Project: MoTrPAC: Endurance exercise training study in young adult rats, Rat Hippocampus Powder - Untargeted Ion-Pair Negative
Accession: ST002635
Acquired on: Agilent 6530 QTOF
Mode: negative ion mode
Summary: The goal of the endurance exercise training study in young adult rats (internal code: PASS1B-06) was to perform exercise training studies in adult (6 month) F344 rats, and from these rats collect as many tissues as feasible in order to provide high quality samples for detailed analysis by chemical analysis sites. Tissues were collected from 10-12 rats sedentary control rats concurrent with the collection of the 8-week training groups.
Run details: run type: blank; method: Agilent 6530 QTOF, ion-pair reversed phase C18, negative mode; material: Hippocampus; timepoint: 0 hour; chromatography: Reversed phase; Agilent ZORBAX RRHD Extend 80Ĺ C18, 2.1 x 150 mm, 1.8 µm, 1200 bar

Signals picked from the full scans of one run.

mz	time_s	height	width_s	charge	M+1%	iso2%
667.035	813	2.4e3	32	-	-	-
793.047	813	2.4e3	44	1	80	-
619.023	813	2.3e3	19	-	-	-
817.056	813	2.2e3	22	-	-	-
867.055	813	2.2e3	27	-	-	-
551.030	813	2.2e3	48	-	-	-
742.047	813	2.1e3	31	-	-	-
735.049	814	3.0e3	16	1	52	78
677.035	814	2.7e3	52	1	61	90
647.026	814	2.7e3	23	-	-	-
231.943	814	2.6e3	48	-	-	-
721.048	814	2.6e3	7	-	-	-
691.036	814	2.4e3	17	-	-	-
819.051	814	2.4e3	43	-	-	-
821.047	814	2.4e3	40	-	-	-
657.034	814	2.4e3	25	1	68	107
639.031	814	2.2e3	39	-	-	-
631.024	814	2.2e3	59	-	-	-
755.046	815	3.2e3	40	-	-	-
747.042	815	3.1e3	22	-	-	-
725.039	815	3.1e3	29	-	-	-
735.039	815	3.0e3	12	-	-	-
633.032	815	3.0e3	12	-	-	-
661.031	815	3.0e3	13	-	-	-
719.028	815	2.9e3	23	-	-	-
807.047	815	2.9e3	23	-	-	-
643.023	815	2.8e3	19	-	-	-
707.039	815	2.8e3	41	-	-	-
773.044	815	2.7e3	48	-	-	-
743.041	815	2.7e3	29	-	-	-
737.035	815	2.7e3	12	1	67	102
711.040	815	2.6e3	31	-	-	-
717.038	815	2.6e3	13	-	-	-
785.047	815	2.5e3	27	-	-	-
781.043	815	2.5e3	26	-	-	-
731.036	815	2.4e3	25	-	-	-
813.046	815	2.2e3	47	-	-	-
639.021	815	2.1e3	17	-	-	-
701.030	816	3.2e3	32	-	-	-
675.032	816	3.2e3	44	-	-	-
787.045	816	3.1e3	31	-	-	-
669.028	816	3.0e3	30	-	-	-
745.037	816	3.0e3	43	-	-	-
709.036	816	2.9e3	47	-	-	-
695.031	816	2.7e3	51	-	-	-
637.017	816	2.6e3	25	-	-	-
753.045	816	2.5e3	43	-	-	-
829.060	816	2.5e3	12	-	-	-
613.028	816	2.3e3	21	-	-	-
649.024	816	2.2e3	22	-	-	-
733.037	817	3.4e3	37	-	-	-
663.026	817	3.1e3	54	-	-	-
703.041	817	2.9e3	29	1	51	-
729.038	817	2.9e3	40	-	-	-
683.032	817	2.9e3	45	1	53	78
681.024	817	2.6e3	29	1	61	-
689.039	817	2.6e3	37	1	65	-
795.045	817	2.5e3	28	1	65	105
725.030	817	2.3e3	8	-	-	-
839.048	817	2.2e3	20	-	-	-
667.026	817	2.1e3	17	-	-	-
715.038	818	3.6e3	42	-	-	-
741.039	818	3.2e3	57	-	-	-
783.050	818	3.0e3	38	-	-	-
777.040	818	3.0e3	30	1	71	-
809.046	818	2.8e3	39	1	61	-
771.045	818	2.8e3	46	-	-	-
721.038	818	2.7e3	33	-	-	-
655.023	818	2.6e3	21	-	-	-
825.044	818	2.6e3	6	-	-	-
763.035	818	2.6e3	18	1	65	-
769.040	818	2.5e3	12	-	-	-
811.055	818	2.3e3	18	1	65	-
789.046	819	3.0e3	45	1	67	94
765.047	819	2.8e3	30	1	66	-
687.024	819	2.4e3	6	-	-	-
805.046	819	2.3e3	43	-	-	-
724.043	819	2.1e3	37	-	-	-
359.184	820	5.3e3	5	-	-	-
751.036	820	3.1e3	34	-	-	-
651.031	820	3.0e3	49	-	-	-
727.035	820	2.9e3	30	-	-	-
699.024	820	2.5e3	8	-	-	-
447.136	820	2.3e3	5	-	-	-
774.049	820	2.2e3	24	-	-	-
277.181	821	1.2e4	6	1	22	-
362.159	821	5.8e3	6	1	27	-
444.162	821	2.6e3	6	-	-	-
749.049	821	2.3e3	39	1	73	-
868.064	822	2.9e3	41	-	-	-
717.028	822	2.2e3	16	-	-	-
759.039	823	2.8e3	51	1	63	-
825.056	823	2.4e3	16	-	-	-
689.027	823	2.3e3	16	-	-	-
753.039	824	2.2e3	16	-	-	-
731.026	824	2.2e3	16	-	-	-
710.043	824	2.2e3	27	-	-	-
661.023	824	2.2e3	16	-	-	-
754.046	824	2.1e3	19	-	-	-
537.344	825	8.5e3	6	1	47	-
775.043	825	2.5e3	47	1	67	-
693.029	825	2.4e3	14	-	-	-
671.023	825	2.2e3	11	-	-	-
472.004	826	2.3e3	42	-	-	-
796.496	826	2.2e3	6	1	66	-
782.046	826	2.2e3	19	-	-	-
843.061	826	2.1e3	11	-	-	-
542.334	827	5.1e5	5	1	30	7
539.359	827	4.0e5	5	1	34	8
61.989	827	1.8e5	8	-	-	-
1019.703	827	2.2e4	5	1	71	31
146.966	827	1.0e4	48	-	-	-
515.314	827	9.0e3	5	1	33	37
621.361	827	8.8e3	5	1	35	-
141.017	827	7.0e3	6	-	-	-
838.542	827	6.8e3	6	1	54	-
525.343	827	4.9e3	6	-	-	-
835.568	827	2.5e3	4	2	58	-
743.026	827	2.4e3	7	-	-	-
703.365	827	2.1e3	4	-	-	-
112.986	828	2.3e3	8	-	-	-
486.875	829	3.3e3	42	-	-	-
287.121	832	3.4e3	4	-	-	-
496.306	832	3.0e3	9	-	-	-
469.027	832	2.6e3	15	-	-	-
804.052	833	2.3e3	33	-	-	-
59.014	834	1.1e4	12	-	-	-
367.212	835	9.7e3	5	1	23	-
656.831	835	5.1e3	39	-	-	-
401.898	835	4.3e3	37	-	-	-
571.853	836	4.7e3	41	-	-	-
1038.022	836	2.4e3	37	-	-	-
1123.003	837	2.3e3	23	-	-	-
411.250	838	6.5e3	5	-	-	-
911.763	839	6.2e3	32	-	-	-
996.740	840	5.7e3	17	-	-	-
471.264	840	3.4e3	21	-	-	-
467.287	840	2.7e3	18	-	-	-
953.045	840	2.7e3	38	-	-	-
389.309	841	2.5e3	20	-	-	-
484.276	842	2.7e3	20	-	-	-
391.289	842	2.4e3	17	-	-	-
572.311	842	2.2e3	7	-	-	-
1157.015	847	2.2e3	23	-	-	-
983.958	849	4.3e3	10	-	-	-
952.999	849	3.3e3	10	-	-	-
1081.008	849	2.3e3	25	-	-	-
1173.015	849	2.2e3	19	-	-	-
1166.657	850	5.8e3	23	-	-	-
327.187	850	3.9e3	27	-	-	-
953.011	850	3.4e3	29	-	-	-
1197.015	850	2.4e3	17	-	-	-
1087.009	851	2.4e3	26	-	-	-
1127.013	852	2.7e3	27	-	-	-
1185.011	852	2.5e3	24	1	78	75
1141.010	852	2.4e3	10	-	-	-
146.961	853	1.2e4	34	-	-	-
1126.011	853	2.2e3	8	-	-	-
741.788	854	6.1e3	32	-	-	-
486.856	854	3.9e3	14	-	-	-
1122.988	854	2.6e3	15	-	-	-
1169.012	854	2.6e3	29	-	-	-
1165.014	854	2.5e3	22	1	92	-
1095.010	854	2.2e3	12	1	84	-
1175.014	854	2.2e3	33	-	-	-
1137.016	854	2.2e3	25	-	-	-
469.011	855	2.9e3	28	-	-	-
1117.012	855	2.4e3	31	-	-	-
1065.007	855	2.3e3	15	-	-	-
1145.018	855	2.2e3	16	-	-	-
1131.017	855	2.2e3	25	-	-	-
1193.019	855	2.2e3	22	-	-	-
326.184	856	2.2e4	32	-	-	-
124.980	856	1.8e4	34	-	-	-
1081.684	856	5.8e3	26	-	-	-
571.837	856	5.5e3	27	-	-	-
486.863	856	3.1e3	21	-	-	-
868.035	856	2.9e3	19	-	-	-
1055.015	856	2.4e3	12	-	-	-
1115.010	856	2.3e3	24	-	-	-
1179.033	856	2.2e3	9	-	-	-
1163.017	856	2.2e3	26	-	-	-
474.963	856	2.1e3	31	-	-	-
470.245	857	1.5e4	25	1	35	20
979.989	857	9.9e3	32	1	36	-
911.736	857	6.6e3	31	-	-	-
434.273	857	3.0e3	6	-	-	-
468.271	857	2.7e3	34	1	47	-
1097.005	857	2.2e3	27	-	-	-
1142.021	857	2.2e3	16	-	-	-
996.712	858	6.1e3	31	-	-	-
1189.019	858	2.5e3	24	1	79	-
316.912	858	2.5e3	19	-	-	-
1164.041	858	2.4e3	8	-	-	-
1171.018	858	2.3e3	24	1	83	-
1086.022	858	2.3e3	25	-	-	-
231.937	858	2.3e3	30	-	-	-
1194.027	858	2.3e3	17	1	104	-
656.812	859	5.3e3	32	-	-	-
467.274	859	4.2e3	16	-	-	-
